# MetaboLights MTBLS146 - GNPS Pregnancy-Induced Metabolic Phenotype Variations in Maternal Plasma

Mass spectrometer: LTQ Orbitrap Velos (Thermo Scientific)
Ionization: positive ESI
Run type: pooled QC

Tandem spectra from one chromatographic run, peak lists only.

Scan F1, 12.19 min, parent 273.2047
BEGIN PEAKS
    161.069 | 999
    143.066 | 763
    241.180 | 200
    129.085 | 60
    228.186 | 46
END PEAKS

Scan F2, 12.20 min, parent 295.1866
BEGIN PEAKS
    232.922 | 999
    183.080 | 418
    277.316 | 252
    263.331 | 197
    265.289 | 99
    251.253 | 72
    234.005 | 71
    219.006 | 48
    280.302 | 43
END PEAKS

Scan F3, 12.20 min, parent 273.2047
BEGIN PEAKS
    161.079 | 999
    143.091 | 762
    241.192 | 210
    129.122 | 79
    228.178 | 57
    229.190 | 52
    230.240 | 48
END PEAKS

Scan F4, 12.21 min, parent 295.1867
BEGIN PEAKS
    232.906 | 999
    183.092 | 511
    277.284 | 450
    263.311 | 240
    265.251 | 212
    251.168 | 160
    264.195 | 115
    233.931 | 83
    280.321 | 78
    250.231 | 75
    252.227 | 73
    253.224 | 64
    238.268 | 60
    237.233 | 58
    279.289 | 56
    267.274 | 55
    218.878 | 54
    266.245 | 43
    223.220 | 42
    185.215 | 41
    278.283 | 40
END PEAKS

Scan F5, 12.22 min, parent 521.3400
BEGIN PEAKS
    503.376 | 999
    502.476 | 868
    504.265 | 51
END PEAKS

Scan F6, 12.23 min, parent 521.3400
BEGIN PEAKS
    502.664 | 999
    503.544 | 538
END PEAKS

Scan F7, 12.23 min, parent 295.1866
BEGIN PEAKS
    232.905 | 999
    183.030 | 271
    277.288 | 249
    263.301 | 237
    265.236 | 110
    251.035 | 97
    264.329 | 86
    233.905 | 69
    252.147 | 62
    267.227 | 46
    253.249 | 41
END PEAKS

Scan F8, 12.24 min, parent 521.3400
BEGIN PEAKS
    503.475 | 999
    185.187 | 53
    504.246 | 44
END PEAKS

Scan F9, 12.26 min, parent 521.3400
BEGIN PEAKS
    502.588 | 999
    503.462 | 454
END PEAKS

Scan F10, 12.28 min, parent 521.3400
BEGIN PEAKS
    502.591 | 999
    503.366 | 418
END PEAKS

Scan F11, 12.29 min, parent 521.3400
BEGIN PEAKS
    502.664 | 999
    503.467 | 459
END PEAKS

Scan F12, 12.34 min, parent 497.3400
BEGIN PEAKS
    479.506 | 999
    480.347 | 72
END PEAKS

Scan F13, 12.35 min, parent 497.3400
BEGIN PEAKS
    478.693 | 999
    479.435 | 340
END PEAKS

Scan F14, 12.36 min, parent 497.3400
BEGIN PEAKS
    478.671 | 999
    479.398 | 250
END PEAKS

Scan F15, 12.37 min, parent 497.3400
BEGIN PEAKS
    478.662 | 999
    184.133 | 262
    479.410 | 261
END PEAKS

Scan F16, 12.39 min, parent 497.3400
BEGIN PEAKS
    478.397 | 999
    479.344 | 650
    184.082 | 465
    185.061 | 48
END PEAKS

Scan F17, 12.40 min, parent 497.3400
BEGIN PEAKS
    478.428 | 999
    479.355 | 625
    184.078 | 425
    185.040 | 46
END PEAKS

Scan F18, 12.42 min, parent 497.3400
BEGIN PEAKS
    478.384 | 999
    479.343 | 713
    184.094 | 455
    185.062 | 54
END PEAKS

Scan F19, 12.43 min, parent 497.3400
BEGIN PEAKS
    478.431 | 999
    479.340 | 470
    184.079 | 351
END PEAKS

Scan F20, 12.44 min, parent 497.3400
BEGIN PEAKS
    478.414 | 999
    479.365 | 632
    184.077 | 452
    185.061 | 48
END PEAKS

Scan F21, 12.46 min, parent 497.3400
BEGIN PEAKS
    478.430 | 999
    479.375 | 859
    184.088 | 494
    185.086 | 67
END PEAKS

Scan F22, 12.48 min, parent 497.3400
BEGIN PEAKS
    479.339 | 999
    478.372 | 968
    184.081 | 559
    185.040 | 80
    479.977 | 43
END PEAKS

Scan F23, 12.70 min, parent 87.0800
BEGIN PEAKS
    55.045 | 999
    57.022 | 120
END PEAKS

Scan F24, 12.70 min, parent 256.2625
BEGIN PEAKS
    88.112 | 999
    116.145 | 425
    130.136 | 210
    172.179 | 172
    186.196 | 165
    158.152 | 160
    144.153 | 158
    200.178 | 139
    214.247 | 92
    100.094 | 84
    111.134 | 57
    135.129 | 55
    74.104 | 51
    93.085 | 50
    107.129 | 45
    86.098 | 40
END PEAKS

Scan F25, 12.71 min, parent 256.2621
BEGIN PEAKS
    88.122 | 999
    102.136 | 959
    116.144 | 406
    144.166 | 182
    172.176 | 175
    130.129 | 168
    186.211 | 168
    200.182 | 165
    158.154 | 148
    214.212 | 112
    100.098 | 82
    135.141 | 65
    121.148 | 61
    95.132 | 57
    74.050 | 50
    107.089 | 49
    109.138 | 45
    114.127 | 41
END PEAKS

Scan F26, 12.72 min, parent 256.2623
BEGIN PEAKS
    102.116 | 999
    88.094 | 953
    116.116 | 456
    130.126 | 233
    158.151 | 178
    186.165 | 155
    200.238 | 152
    144.094 | 145
    172.163 | 143
    97.096 | 106
    100.118 | 92
    214.210 | 91
    83.060 | 80
    85.104 | 74
    95.122 | 64
    81.079 | 52
    111.132 | 49
    135.116 | 48
    125.086 | 43
    93.069 | 41
END PEAKS

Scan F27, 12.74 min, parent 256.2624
BEGIN PEAKS
    102.103 | 999
    88.107 | 996
    116.133 | 479
    130.140 | 196
    186.182 | 168
    144.094 | 164
    158.164 | 158
    200.206 | 148
    100.093 | 104
    85.100 | 95
    83.108 | 94
    214.237 | 72
    95.083 | 68
    135.123 | 55
    121.112 | 55
    149.068 | 48
    81.090 | 47
    107.139 | 43
    93.128 | 40
END PEAKS

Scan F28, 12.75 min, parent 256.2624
BEGIN PEAKS
    88.098 | 999
    102.141 | 943
    116.125 | 433
    172.174 | 193
    158.204 | 157
    200.154 | 144
    186.164 | 143
    144.128 | 141
    97.129 | 122
    100.113 | 87
    214.217 | 77
    135.163 | 65
    95.091 | 60
    125.070 | 46
    121.150 | 44
    74.103 | 41
END PEAKS

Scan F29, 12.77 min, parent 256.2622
BEGIN PEAKS
    88.115 | 999
    102.116 | 936
    116.114 | 385
    172.214 | 166
    144.144 | 152
    186.174 | 152
    200.197 | 113
    214.249 | 111
    83.096 | 76
    95.128 | 60
    86.078 | 40
END PEAKS

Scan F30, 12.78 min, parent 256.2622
BEGIN PEAKS
    102.106 | 999
    88.079 | 962
    116.132 | 467
    186.193 | 212
    200.185 | 174
    172.197 | 156
    144.154 | 145
    214.204 | 96
    83.118 | 85
    100.120 | 76
    74.101 | 46
    226.211 | 44
    81.118 | 43
END PEAKS

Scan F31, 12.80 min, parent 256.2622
BEGIN PEAKS
    102.103 | 999
    88.115 | 959
    116.125 | 423
    186.193 | 215
    130.136 | 203
    158.150 | 192
    200.174 | 174
    144.172 | 146
    172.185 | 130
    214.235 | 127
    100.118 | 92
    226.150 | 89
    97.110 | 87
    83.102 | 83
    74.089 | 45
    149.141 | 45
    93.066 | 43
    81.100 | 42
    227.171 | 40
END PEAKS

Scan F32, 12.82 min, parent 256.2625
BEGIN PEAKS
    88.086 | 999
    102.129 | 952
    116.091 | 395
    130.144 | 221
    144.150 | 211
    172.187 | 184
    200.174 | 162
    186.186 | 159
    158.127 | 143
    97.115 | 94
    100.111 | 83
    85.102 | 77
    83.102 | 74
    226.155 | 62
    74.047 | 55
    241.280 | 44
    81.053 | 41
END PEAKS

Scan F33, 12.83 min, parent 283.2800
BEGIN PEAKS
    266.304 | 999
    248.315 | 815
    247.284 | 200
    164.162 | 57
    95.129 | 53
    150.150 | 50
    163.156 | 41
    192.188 | 41
    178.167 | 40
    109.139 | 40
END PEAKS

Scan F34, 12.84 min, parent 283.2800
BEGIN PEAKS
    266.298 | 999
    248.288 | 808
    265.300 | 245
    247.313 | 197
    164.215 | 58
    150.147 | 54
    149.178 | 50
    163.154 | 48
    135.149 | 44
    266.902 | 42
    178.225 | 41
    192.148 | 40
END PEAKS

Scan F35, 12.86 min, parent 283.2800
BEGIN PEAKS
    266.316 | 999
    247.295 | 174
    164.184 | 64
    149.144 | 59
    192.216 | 47
    150.158 | 46
    163.160 | 43
    136.151 | 40
END PEAKS

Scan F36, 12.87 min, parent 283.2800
BEGIN PEAKS
    248.311 | 999
    149.164 | 87
    135.151 | 69
    97.118 | 66
    164.167 | 64
    163.179 | 62
    150.174 | 58
    177.208 | 55
    128.145 | 51
    109.145 | 50
    178.203 | 50
    192.199 | 45
    136.151 | 44
    151.200 | 43
    227.262 | 42
    184.161 | 42
    191.221 | 40
    213.259 | 40
END PEAKS

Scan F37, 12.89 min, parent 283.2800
BEGIN PEAKS
    266.322 | 999
    248.307 | 764
    265.323 | 176
    247.300 | 128
    150.152 | 50
    97.107 | 46
    149.132 | 44
    164.160 | 43
END PEAKS

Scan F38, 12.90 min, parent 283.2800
BEGIN PEAKS
    135.158 | 999
    150.172 | 969
    95.132 | 803
    178.188 | 784
    199.205 | 737
    128.154 | 691
    136.158 | 670
    111.152 | 658
    192.163 | 649
    177.222 | 640
    142.142 | 621
    213.233 | 615
    198.222 | 565
    125.169 | 556
    170.190 | 541
    185.203 | 528
    156.155 | 458
    182.220 | 453
    151.176 | 439
    191.211 | 415
    166.176 | 410
    196.231 | 377
END PEAKS

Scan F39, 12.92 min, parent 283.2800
BEGIN PEAKS
    266.327 | 999
    164.157 | 55
    135.128 | 51
    149.134 | 49
    178.164 | 46
    163.142 | 43
END PEAKS

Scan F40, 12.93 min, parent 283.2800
BEGIN PEAKS
    248.309 | 999
    150.188 | 73
    95.107 | 58
    213.212 | 55
    149.171 | 52
    192.171 | 50
    178.155 | 47
    128.135 | 45
    136.144 | 43
    163.170 | 42
    109.147 | 41
END PEAKS

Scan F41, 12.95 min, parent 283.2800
BEGIN PEAKS
    149.156 | 999
    150.190 | 892
    163.203 | 868
    192.210 | 828
    178.221 | 594
    137.171 | 580
    185.219 | 574
    177.196 | 483
    153.180 | 479
    196.206 | 407
    224.248 | 383
    241.305 | 368
    143.164 | 360
    124.161 | 335
    115.142 | 320
END PEAKS

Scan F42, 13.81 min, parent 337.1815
BEGIN PEAKS
    333.259 | 999
    331.242 | 884
    237.124 | 748
    251.133 | 316
    239.153 | 245
    265.184 | 167
    283.198 | 145
    169.035 | 138
    332.243 | 137
    279.191 | 127
    285.237 | 118
    223.105 | 118
    334.269 | 118
    329.276 | 116
    225.128 | 107
    253.130 | 100
    238.114 | 92
    281.201 | 84
    183.051 | 82
    293.212 | 75
    307.239 | 75
    267.191 | 72
END PEAKS

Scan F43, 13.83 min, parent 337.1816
BEGIN PEAKS
    331.264 | 999
    333.268 | 951
    237.147 | 874
    251.186 | 374
    239.163 | 297
    265.180 | 182
    169.057 | 174
    283.236 | 165
    285.250 | 153
    332.279 | 152
    223.120 | 143
    334.259 | 129
    279.223 | 128
    253.174 | 122
    329.294 | 116
    238.128 | 111
    225.141 | 101
    281.213 | 95
    211.111 | 83
    307.256 | 83
    267.219 | 82
    183.057 | 80
END PEAKS

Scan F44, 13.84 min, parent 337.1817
BEGIN PEAKS
    333.267 | 999
    331.257 | 994
    237.124 | 818
    251.141 | 350
    239.132 | 294
    265.159 | 205
    169.028 | 160
    332.249 | 151
    329.206 | 148
    283.203 | 137
    285.223 | 134
    279.203 | 130
    238.107 | 123
    223.114 | 122
    253.195 | 120
    334.268 | 111
    225.120 | 111
    267.210 | 101
    183.077 | 84
    293.181 | 81
    305.224 | 77
    252.174 | 77
END PEAKS

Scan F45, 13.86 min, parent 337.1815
BEGIN PEAKS
    333.227 | 999
    331.231 | 970
    237.118 | 839
    251.129 | 343
    239.110 | 284
    265.142 | 186
    169.022 | 172
    332.264 | 165
    283.194 | 162
    285.209 | 144
    329.240 | 131
    279.203 | 128
    334.244 | 119
    223.115 | 118
    225.104 | 107
    253.133 | 104
    238.118 | 103
    293.171 | 98
    211.081 | 84
    267.139 | 83
    183.028 | 78
    281.174 | 78
END PEAKS

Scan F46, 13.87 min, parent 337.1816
BEGIN PEAKS
    331.247 | 999
    333.254 | 937
    237.103 | 767
    251.133 | 336
    239.146 | 273
    265.161 | 172
    169.025 | 148
    283.229 | 144
    223.087 | 138
    279.176 | 130
    332.294 | 127
    285.229 | 124
    253.148 | 113
    329.247 | 109
    334.273 | 109
    225.127 | 106
    238.113 | 93
    183.061 | 82
    281.188 | 82
    293.230 | 81
    211.095 | 79
    307.228 | 77
END PEAKS

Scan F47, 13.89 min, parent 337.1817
BEGIN PEAKS
    331.252 | 999
    333.264 | 974
    237.132 | 864
    251.167 | 377
    239.166 | 287
    265.177 | 190
    169.057 | 172
    332.258 | 157
    329.264 | 156
    283.220 | 147
    285.219 | 145
    223.112 | 139
    279.209 | 129
    334.256 | 129
    225.118 | 124
    238.112 | 118
    253.161 | 117
    267.189 | 90
    281.204 | 87
    183.145 | 86
    293.216 | 82
    252.150 | 80
END PEAKS

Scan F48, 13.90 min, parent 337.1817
BEGIN PEAKS
    333.254 | 999
    331.254 | 989
    237.112 | 783
    251.129 | 352
    239.131 | 256
    169.022 | 174
    265.153 | 169
    283.208 | 156
    223.084 | 147
    279.203 | 136
    332.244 | 133
    285.188 | 130
    329.245 | 115
    238.136 | 110
    334.253 | 109
    253.153 | 103
    225.125 | 101
    281.196 | 90
    183.057 | 85
    267.186 | 85
    293.200 | 81
    211.052 | 78
END PEAKS

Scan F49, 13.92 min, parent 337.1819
BEGIN PEAKS
    331.232 | 999
    333.235 | 956
    237.138 | 861
    251.152 | 373
    239.126 | 258
    265.159 | 181
    169.050 | 165
    285.225 | 163
    283.183 | 149
    332.240 | 142
    279.193 | 140
    223.077 | 135
    329.269 | 128
    334.222 | 126
    225.113 | 121
    238.136 | 120
    253.146 | 114
    281.195 | 87
    183.050 | 83
    267.169 | 80
    293.192 | 78
    211.066 | 78
END PEAKS

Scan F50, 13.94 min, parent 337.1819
BEGIN PEAKS
    331.211 | 999
    333.224 | 969
    237.091 | 815
    251.116 | 361
    239.115 | 274
    265.132 | 191
    169.015 | 164
    332.225 | 148
    283.169 | 146
    279.147 | 139
    329.203 | 139
    285.189 | 137
    334.232 | 123
    223.070 | 121
    253.134 | 111
    238.107 | 105
    225.073 | 104
    281.168 | 97
    293.199 | 91
    211.075 | 84
    183.024 | 81
    267.160 | 80
END PEAKS

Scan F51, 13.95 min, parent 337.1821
BEGIN PEAKS
    331.248 | 999
    333.238 | 965
    237.120 | 810
    251.134 | 356
    239.106 | 301
    265.151 | 202
    169.048 | 180
    223.097 | 153
    283.191 | 153
    332.229 | 147
    285.219 | 142
    279.183 | 133
    225.108 | 131
    329.220 | 130
    334.254 | 126
    253.142 | 118
    238.131 | 116
    281.173 | 95
    183.018 | 88
    293.199 | 86
    211.051 | 82
    307.232 | 76
END PEAKS

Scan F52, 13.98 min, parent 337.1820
BEGIN PEAKS
    331.246 | 999
    333.244 | 920
    237.135 | 773
    251.178 | 369
    239.138 | 273
    265.207 | 197
    169.027 | 165
    283.216 | 145
    285.207 | 142
    332.243 | 141
    334.251 | 132
    279.191 | 131
    329.251 | 129
    223.102 | 123
    225.126 | 117
    253.161 | 103
    183.065 | 91
    211.085 | 89
    281.174 | 89
    238.151 | 88
    307.246 | 86
    267.162 | 82
END PEAKS

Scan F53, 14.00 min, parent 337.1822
BEGIN PEAKS
    331.284 | 999
    333.286 | 841
    237.156 | 771
    251.200 | 353
    239.164 | 256
    265.219 | 193
    169.066 | 164
    332.275 | 148
    283.233 | 134
    279.234 | 133
    329.262 | 123
    285.241 | 123
    334.279 | 117
    223.131 | 113
    253.199 | 109
    238.142 | 101
    225.130 | 94
    281.208 | 90
    293.230 | 84
    183.071 | 77
    305.251 | 70
    267.197 | 69
END PEAKS

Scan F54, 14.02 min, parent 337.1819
BEGIN PEAKS
    331.245 | 999
    333.249 | 914
    237.129 | 825
    251.128 | 365
    239.111 | 275
    265.168 | 197
    169.021 | 161
    283.195 | 161
    332.244 | 145
    285.219 | 138
    223.096 | 138
    279.186 | 134
    329.242 | 129
    334.263 | 119
    225.100 | 118
    253.169 | 116
    238.109 | 112
    281.205 | 94
    211.081 | 82
    267.191 | 80
    293.181 | 80
    305.206 | 72
END PEAKS

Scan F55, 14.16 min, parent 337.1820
BEGIN PEAKS
    331.225 | 999
    333.216 | 908
    237.133 | 815
    251.129 | 367
    239.096 | 288
    265.140 | 193
    169.020 | 168
    332.189 | 162
    283.201 | 158
    329.226 | 144
    285.210 | 142
    279.180 | 137
    223.097 | 128
    334.208 | 116
    238.119 | 114
    253.139 | 113
    225.097 | 110
    281.186 | 94
    293.181 | 87
    211.055 | 84
    267.150 | 82
    183.025 | 82
END PEAKS

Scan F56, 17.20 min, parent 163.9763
BEGIN PEAKS
    131.985 | 999
    133.988 | 475
    118.003 | 202
    136.107 | 40
END PEAKS

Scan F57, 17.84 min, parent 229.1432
BEGIN PEAKS
    211.137 | 999
    147.090 | 443
    129.103 | 382
    193.122 | 120
    111.132 | 64
    197.002 | 54
    141.179 | 49
    83.111 | 41
END PEAKS

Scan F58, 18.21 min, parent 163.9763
BEGIN PEAKS
    131.941 | 999
    133.929 | 532
    117.947 | 190
    133.007 | 46
END PEAKS

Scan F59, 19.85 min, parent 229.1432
BEGIN PEAKS
    211.160 | 999
    147.078 | 440
    129.101 | 360
    193.176 | 122
    111.103 | 65
    141.158 | 43
    197.083 | 43
END PEAKS

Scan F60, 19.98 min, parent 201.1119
BEGIN PEAKS
    183.089 | 999
    129.052 | 926
    111.076 | 300
    169.022 | 118
    147.065 | 66
    173.077 | 46
    101.118 | 40
END PEAKS

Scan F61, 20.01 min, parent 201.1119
BEGIN PEAKS
    129.058 | 999
    183.087 | 989
    111.091 | 312
    168.998 | 121
    147.058 | 59
    156.916 | 52
    173.115 | 40
END PEAKS
